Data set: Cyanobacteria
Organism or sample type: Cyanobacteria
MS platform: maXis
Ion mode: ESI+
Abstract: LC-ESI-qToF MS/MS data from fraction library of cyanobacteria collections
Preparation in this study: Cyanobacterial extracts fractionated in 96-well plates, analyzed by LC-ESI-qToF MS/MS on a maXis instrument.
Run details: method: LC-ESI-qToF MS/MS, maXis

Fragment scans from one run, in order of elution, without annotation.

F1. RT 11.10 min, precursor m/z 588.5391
| m/z | rel. int. |
|---|---|
| 142.939 | 6 |
| 203.910 | 5 |
| 300.317 | 5 |
| 304.939 | 6 |
| 308.212 | 7 |
| 320.150 | 5 |
| 322.329 | 6 |
| 420.880 | 6 |
| 519.472 | 6 |
| 520.476 | 10 |
| 554.400 | 5 |
| 565.302 | 6 |
| 584.442 | 7 |
| 585.376 | 5 |
| 585.577 | 8 |
| 586.132 | 5 |
| 586.381 | 5 |
| 586.515 | 100 |

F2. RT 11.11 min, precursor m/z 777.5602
| m/z | rel. int. |
|---|---|
| 118.127 | 59 |
| 158.965 | 57 |
| 226.952 | 79 |
| 235.131 | 51 |
| 299.156 | 49 |
| 313.278 | 75 |
| 497.302 | 100 |
| 499.323 | 50 |
| 521.311 | 89 |
| 522.600 | 53 |
| 560.523 | 55 |
| 640.533 | 71 |
| 641.443 | 61 |
| 641.522 | 65 |
| 644.421 | 49 |
| 773.620 | 64 |
| 775.562 | 63 |
| 775.618 | 70 |

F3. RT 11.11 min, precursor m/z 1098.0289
| m/z | rel. int. |
|---|---|
| 226.950 | 12 |
| 275.181 | 3 |
| 362.930 | 4 |
| 430.910 | 5 |
| 432.916 | 3 |
| 498.904 | 3 |
| 499.292 | 3 |
| 558.466 | 3 |
| 559.454 | 3 |
| 560.500 | 100 |
| 561.503 | 49 |
| 562.507 | 12 |
| 566.524 | 3 |
| 566.885 | 11 |
| 931.231 | 3 |
| 1031.846 | 3 |
| 1095.691 | 5 |
| 1095.801 | 3 |

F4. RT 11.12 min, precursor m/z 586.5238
| m/z | rel. int. |
|---|---|
| 239.198 | 8 |
| 265.962 | 6 |
| 276.943 | 6 |
| 297.242 | 6 |
| 331.183 | 6 |
| 347.212 | 6 |
| 348.225 | 6 |
| 379.910 | 7 |
| 520.495 | 8 |
| 544.458 | 6 |
| 544.510 | 6 |
| 547.523 | 6 |
| 555.342 | 6 |
| 583.254 | 6 |
| 584.428 | 8 |
| 584.503 | 21 |
| 584.553 | 8 |
| 586.516 | 100 |

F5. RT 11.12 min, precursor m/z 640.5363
| m/z | rel. int. |
|---|---|
| 150.013 | 10 |
| 212.198 | 9 |
| 283.252 | 9 |
| 385.273 | 9 |
| 444.341 | 9 |
| 486.487 | 9 |
| 560.502 | 20 |
| 561.244 | 9 |
| 561.501 | 12 |
| 564.517 | 9 |
| 586.696 | 13 |
| 593.596 | 9 |
| 637.477 | 14 |
| 637.560 | 9 |
| 638.481 | 9 |
| 638.543 | 13 |
| 638.684 | 10 |
| 640.527 | 100 |

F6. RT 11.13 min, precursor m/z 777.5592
| m/z | rel. int. |
|---|---|
| 108.073 | 10 |
| 150.062 | 9 |
| 226.950 | 9 |
| 235.132 | 10 |
| 239.235 | 15 |
| 242.916 | 12 |
| 301.173 | 9 |
| 362.921 | 12 |
| 371.832 | 10 |
| 497.317 | 16 |
| 507.338 | 9 |
| 522.594 | 13 |
| 562.523 | 10 |
| 566.890 | 16 |
| 640.542 | 11 |
| 641.531 | 14 |
| 775.566 | 13 |
| 777.549 | 100 |

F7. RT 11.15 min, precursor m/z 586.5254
| m/z | rel. int. |
|---|---|
| 237.195 | 31 |
| 249.920 | 31 |
| 254.281 | 32 |
| 286.911 | 34 |
| 299.211 | 29 |
| 346.166 | 29 |
| 353.406 | 34 |
| 499.038 | 36 |
| 505.462 | 43 |
| 508.540 | 31 |
| 520.510 | 49 |
| 555.370 | 32 |
| 569.108 | 29 |
| 582.903 | 34 |
| 583.917 | 27 |
| 584.427 | 27 |
| 584.497 | 100 |
| 584.578 | 47 |

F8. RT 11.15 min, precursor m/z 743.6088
| m/z | rel. int. |
|---|---|
| 162.112 | 10 |
| 176.101 | 10 |
| 242.153 | 11 |
| 276.228 | 11 |
| 320.224 | 10 |
| 331.179 | 11 |
| 343.221 | 10 |
| 349.228 | 10 |
| 511.250 | 12 |
| 523.473 | 13 |
| 525.858 | 14 |
| 672.439 | 12 |
| 673.468 | 13 |
| 674.566 | 10 |
| 740.551 | 16 |
| 741.503 | 11 |
| 741.577 | 20 |
| 743.600 | 100 |

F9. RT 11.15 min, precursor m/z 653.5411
| m/z | rel. int. |
|---|---|
| 158.963 | 69 |
| 226.948 | 64 |
| 243.940 | 57 |
| 265.971 | 45 |
| 280.189 | 43 |
| 311.291 | 47 |
| 320.217 | 47 |
| 362.920 | 72 |
| 538.955 | 52 |
| 550.502 | 45 |
| 584.509 | 88 |
| 586.521 | 96 |
| 588.532 | 76 |
| 589.528 | 44 |
| 590.502 | 100 |
| 650.549 | 78 |
| 650.715 | 57 |
| 651.595 | 66 |

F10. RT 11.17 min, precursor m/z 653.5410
| m/z | rel. int. |
|---|---|
| 53.012 | 8 |
| 109.106 | 9 |
| 236.145 | 9 |
| 244.945 | 8 |
| 244.998 | 9 |
| 294.954 | 8 |
| 374.215 | 8 |
| 379.935 | 9 |
| 386.230 | 8 |
| 492.560 | 9 |
| 521.867 | 9 |
| 586.514 | 14 |
| 650.371 | 9 |
| 650.482 | 14 |
| 651.523 | 17 |
| 651.620 | 9 |
| 651.672 | 8 |
| 653.533 | 100 |

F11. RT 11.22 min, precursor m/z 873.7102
| m/z | rel. int. |
|---|---|
| 226.948 | 19 |
| 294.934 | 10 |
| 533.258 | 20 |
| 534.256 | 13 |
| 592.268 | 27 |
| 593.276 | 54 |
| 594.283 | 36 |
| 595.286 | 12 |
| 651.119 | 10 |
| 702.866 | 14 |
| 705.528 | 8 |
| 803.566 | 11 |
| 804.577 | 9 |
| 806.622 | 10 |
| 838.826 | 8 |
| 869.741 | 8 |
| 871.575 | 49 |
| 873.702 | 100 |

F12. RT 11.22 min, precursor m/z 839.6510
| m/z | rel. int. |
|---|---|
| 158.965 | 40 |
| 226.952 | 71 |
| 263.122 | 12 |
| 362.925 | 25 |
| 430.911 | 22 |
| 498.916 | 13 |
| 566.893 | 22 |
| 567.885 | 12 |
| 568.885 | 11 |
| 634.863 | 23 |
| 636.433 | 13 |
| 658.563 | 11 |
| 702.863 | 24 |
| 703.858 | 10 |
| 705.525 | 18 |
| 771.602 | 12 |
| 836.613 | 12 |
| 839.642 | 100 |

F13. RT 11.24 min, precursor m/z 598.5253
| m/z | rel. int. |
|---|---|
| 138.049 | 32 |
| 226.951 | 82 |
| 228.967 | 33 |
| 235.159 | 39 |
| 245.123 | 29 |
| 362.927 | 92 |
| 430.915 | 68 |
| 431.911 | 46 |
| 458.244 | 33 |
| 464.833 | 31 |
| 492.544 | 29 |
| 566.890 | 36 |
| 584.562 | 27 |
| 594.663 | 27 |
| 595.062 | 28 |
| 595.467 | 33 |
| 596.363 | 28 |
| 596.613 | 100 |

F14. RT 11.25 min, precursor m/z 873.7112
| m/z | rel. int. |
|---|---|
| 145.048 | 5 |
| 226.953 | 7 |
| 302.193 | 5 |
| 307.206 | 6 |
| 430.909 | 10 |
| 519.236 | 6 |
| 533.256 | 11 |
| 534.256 | 14 |
| 592.274 | 11 |
| 593.271 | 23 |
| 594.276 | 11 |
| 599.566 | 6 |
| 753.536 | 5 |
| 869.754 | 6 |
| 870.557 | 8 |
| 871.577 | 39 |
| 871.683 | 7 |
| 873.699 | 100 |

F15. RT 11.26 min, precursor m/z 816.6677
| m/z | rel. int. |
|---|---|
| 158.963 | 4 |
| 200.957 | 4 |
| 226.952 | 5 |
| 263.241 | 6 |
| 277.136 | 4 |
| 478.383 | 4 |
| 653.492 | 4 |
| 654.599 | 7 |
| 655.611 | 5 |
| 703.526 | 4 |
| 751.533 | 5 |
| 753.548 | 100 |
| 754.554 | 15 |
| 813.628 | 4 |
| 814.518 | 5 |
| 814.574 | 10 |
| 815.069 | 17 |
| 816.665 | 11 |

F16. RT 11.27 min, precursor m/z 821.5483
| m/z | rel. int. |
|---|---|
| 265.164 | 2 |
| 293.197 | 2 |
| 423.274 | 2 |
| 537.306 | 2 |
| 750.731 | 2 |
| 753.549 | 100 |
| 754.555 | 43 |
| 755.555 | 21 |
| 756.564 | 6 |
| 757.392 | 2 |
| 817.584 | 2 |
| 819.474 | 2 |
| 819.577 | 3 |

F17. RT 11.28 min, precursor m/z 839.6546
| m/z | rel. int. |
|---|---|
| 158.962 | 30 |
| 226.951 | 94 |
| 263.125 | 15 |
| 343.207 | 11 |
| 430.913 | 25 |
| 503.339 | 11 |
| 566.886 | 24 |
| 567.905 | 11 |
| 609.274 | 16 |
| 620.953 | 11 |
| 625.425 | 18 |
| 634.874 | 13 |
| 702.861 | 13 |
| 705.526 | 14 |
| 777.542 | 12 |
| 837.564 | 15 |
| 837.615 | 13 |
| 839.644 | 100 |

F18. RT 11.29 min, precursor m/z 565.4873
| m/z | rel. int. |
|---|---|
| 158.962 | 6 |
| 208.206 | 2 |
| 226.952 | 12 |
| 262.250 | 4 |
| 282.316 | 2 |
| 294.940 | 4 |
| 357.889 | 2 |
| 362.926 | 23 |
| 363.933 | 2 |
| 430.914 | 10 |
| 546.521 | 4 |
| 547.527 | 3 |
| 550.529 | 2 |
| 562.375 | 2 |
| 562.515 | 25 |
| 563.425 | 2 |
| 563.522 | 13 |
| 565.481 | 100 |

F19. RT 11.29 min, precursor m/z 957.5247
| m/z | rel. int. |
|---|---|
| 226.951 | 31 |
| 322.212 | 13 |
| 466.532 | 22 |
| 497.309 | 18 |
| 498.298 | 12 |
| 537.294 | 17 |
| 621.419 | 12 |
| 680.462 | 12 |
| 753.551 | 100 |
| 754.560 | 56 |
| 755.560 | 13 |
| 775.528 | 15 |
| 822.550 | 15 |
| 843.521 | 14 |
| 912.517 | 14 |
| 954.709 | 12 |
| 955.599 | 11 |
| 955.692 | 13 |

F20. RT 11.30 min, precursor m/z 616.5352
| m/z | rel. int. |
|---|---|
| 142.940 | 46 |
| 158.961 | 39 |
| 172.006 | 40 |
| 359.272 | 71 |
| 376.283 | 45 |
| 379.183 | 63 |
| 398.826 | 42 |
| 405.319 | 47 |
| 456.406 | 39 |
| 494.586 | 37 |
| 522.587 | 39 |
| 537.498 | 37 |
| 600.532 | 48 |
| 613.511 | 39 |
| 613.565 | 56 |
| 613.601 | 38 |
| 614.367 | 42 |
| 614.507 | 100 |

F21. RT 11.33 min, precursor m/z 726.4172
| m/z | rel. int. |
|---|---|
| 181.043 | 10 |
| 198.072 | 10 |
| 226.948 | 8 |
| 255.193 | 10 |
| 553.243 | 12 |
| 573.085 | 9 |
| 685.432 | 100 |
| 686.437 | 52 |
| 686.517 | 9 |
| 687.442 | 22 |
| 722.488 | 11 |
| 723.552 | 12 |
| 723.605 | 11 |
| 723.626 | 10 |
| 723.642 | 10 |
| 724.491 | 9 |
| 724.538 | 13 |
| 726.409 | 41 |

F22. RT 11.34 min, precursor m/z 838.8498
| m/z | rel. int. |
|---|---|
| 158.963 | 14 |
| 226.950 | 100 |
| 228.958 | 11 |
| 297.090 | 11 |
| 303.157 | 11 |
| 327.167 | 10 |
| 354.226 | 10 |
| 362.930 | 13 |
| 370.249 | 10 |
| 430.908 | 19 |
| 497.306 | 9 |
| 498.894 | 13 |
| 566.888 | 33 |
| 634.877 | 30 |
| 702.859 | 28 |
| 703.852 | 13 |
| 706.524 | 10 |
| 835.575 | 10 |

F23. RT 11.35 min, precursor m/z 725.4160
| m/z | rel. int. |
|---|---|
| 170.976 | 7 |
| 226.951 | 14 |
| 228.955 | 8 |
| 294.315 | 11 |
| 401.301 | 7 |
| 466.527 | 9 |
| 587.492 | 8 |
| 592.508 | 10 |
| 654.397 | 7 |
| 685.432 | 100 |
| 686.438 | 39 |
| 687.437 | 14 |
| 698.413 | 8 |
| 722.631 | 10 |
| 723.471 | 7 |
| 723.514 | 8 |
| 723.563 | 9 |
| 723.629 | 8 |

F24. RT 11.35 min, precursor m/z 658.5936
| m/z | rel. int. |
|---|---|
| 142.939 | 32 |
| 226.949 | 41 |
| 232.134 | 36 |
| 278.147 | 35 |
| 377.348 | 39 |
| 383.248 | 33 |
| 389.849 | 41 |
| 447.344 | 48 |
| 456.834 | 37 |
| 469.258 | 41 |
| 578.495 | 40 |
| 590.506 | 74 |
| 592.523 | 100 |
| 625.409 | 33 |
| 627.391 | 34 |
| 643.496 | 37 |
| 656.532 | 51 |
| 656.623 | 47 |

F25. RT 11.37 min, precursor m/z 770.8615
| m/z | rel. int. |
|---|---|
| 108.079 | 11 |
| 158.964 | 31 |
| 226.950 | 100 |
| 263.238 | 11 |
| 300.248 | 9 |
| 362.926 | 25 |
| 430.914 | 48 |
| 488.345 | 10 |
| 498.897 | 31 |
| 566.886 | 37 |
| 617.465 | 9 |
| 634.877 | 17 |
| 635.513 | 10 |
| 702.859 | 12 |
| 703.559 | 10 |
| 705.521 | 18 |
| 767.615 | 17 |
| 768.586 | 9 |

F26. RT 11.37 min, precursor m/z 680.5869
| m/z | rel. int. |
|---|---|
| 122.099 | 4 |
| 146.119 | 4 |
| 252.295 | 5 |
| 304.263 | 5 |
| 386.250 | 5 |
| 398.257 | 5 |
| 415.219 | 5 |
| 440.277 | 4 |
| 467.534 | 6 |
| 598.386 | 4 |
| 611.535 | 4 |
| 616.520 | 4 |
| 643.940 | 4 |
| 677.446 | 6 |
| 677.506 | 8 |
| 677.583 | 7 |
| 678.510 | 6 |
| 680.579 | 100 |

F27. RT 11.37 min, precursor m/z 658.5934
| m/z | rel. int. |
|---|---|
| 219.004 | 5 |
| 226.949 | 11 |
| 230.935 | 5 |
| 236.145 | 5 |
| 249.923 | 6 |
| 294.240 | 6 |
| 390.258 | 5 |
| 446.340 | 5 |
| 453.873 | 6 |
| 560.579 | 5 |
| 590.509 | 8 |
| 592.531 | 14 |
| 633.097 | 6 |
| 635.463 | 5 |
| 655.480 | 5 |
| 655.553 | 13 |
| 656.537 | 7 |
| 658.586 | 100 |

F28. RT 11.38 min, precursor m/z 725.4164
| m/z | rel. int. |
|---|---|
| 149.006 | 10 |
| 159.073 | 9 |
| 226.950 | 25 |
| 263.123 | 9 |
| 280.302 | 10 |
| 315.225 | 10 |
| 638.452 | 9 |
| 685.377 | 9 |
| 685.434 | 100 |
| 686.256 | 10 |
| 686.435 | 71 |
| 687.435 | 13 |
| 722.470 | 13 |
| 722.518 | 16 |
| 722.571 | 15 |
| 722.637 | 9 |
| 723.578 | 15 |
| 723.630 | 10 |

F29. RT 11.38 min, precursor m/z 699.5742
| m/z | rel. int. |
|---|---|
| 158.964 | 30 |
| 205.134 | 8 |
| 210.112 | 8 |
| 226.950 | 57 |
| 311.299 | 11 |
| 358.965 | 9 |
| 362.924 | 11 |
| 430.915 | 48 |
| 562.527 | 9 |
| 564.488 | 8 |
| 566.888 | 12 |
| 635.443 | 10 |
| 659.279 | 8 |
| 695.532 | 9 |
| 696.660 | 10 |
| 697.510 | 26 |
| 697.586 | 8 |
| 699.565 | 100 |

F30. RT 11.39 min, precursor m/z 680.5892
| m/z | rel. int. |
|---|---|
| 167.991 | 46 |
| 230.161 | 49 |
| 242.921 | 55 |
| 248.195 | 52 |
| 454.314 | 49 |
| 461.247 | 46 |
| 483.541 | 47 |
| 501.789 | 47 |
| 562.295 | 62 |
| 566.461 | 46 |
| 617.519 | 62 |
| 619.512 | 49 |
| 650.015 | 48 |
| 677.482 | 85 |
| 677.580 | 100 |
| 678.455 | 92 |
| 678.497 | 52 |
| 678.536 | 80 |
